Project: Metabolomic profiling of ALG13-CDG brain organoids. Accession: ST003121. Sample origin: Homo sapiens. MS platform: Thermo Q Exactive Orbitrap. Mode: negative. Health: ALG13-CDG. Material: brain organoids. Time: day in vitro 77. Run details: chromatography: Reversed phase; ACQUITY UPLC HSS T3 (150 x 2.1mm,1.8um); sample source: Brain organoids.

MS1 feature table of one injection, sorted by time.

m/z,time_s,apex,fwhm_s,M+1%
309.218,1623,4.5e6,13,18
293.187,1623,1.9e6,11,17
280.179,1623,5.8e5,11,-
315.228,1623,1.7e6,14,19
717.516,1623,8.9e5,11,44
332.270,1624,8.0e5,14,-
663.470,1624,5.8e5,10,-
355.223,1624,9.4e5,28,23
295.202,1625,4.7e6,14,19
239.126,1625,1.2e6,10,-
414.305,1625,8.9e5,22,-
395.328,1625,5.6e5,13,-
285.218,1625,7.6e5,14,-
480.345,1626,2.3e6,20,26
648.460,1626,5.5e5,11,-
220.134,1627,9.5e5,16,-
263.213,1627,3.6e6,14,-
168.103,1627,5.6e5,45,-
399.286,1628,1.2e6,16,27
366.301,1628,1.0e6,13,26
394.260,1628,7.1e5,21,-
278.176,1629,8.2e6,11,19
252.197,1629,1.3e6,16,-
245.187,1630,6.5e6,20,14
237.137,1630,2.4e6,13,13
169.087,1630,9.2e5,14,-
212.202,1630,8.4e5,10,-
281.143,1631,2.3e6,9,13
349.249,1631,1.4e7,16,20
334.238,1631,7.2e6,11,20
305.208,1631,1.9e6,20,-
355.231,1631,9.4e5,17,-
385.226,1631,8.3e5,10,-
264.216,1631,5.9e5,14,-
447.135,1632,2.8e6,10,22
408.309,1632,2.4e6,12,23
653.621,1632,1.4e6,8,48
293.223,1632,8.4e5,19,-
601.324,1632,1.6e6,10,34
386.327,1632,9.9e5,11,22
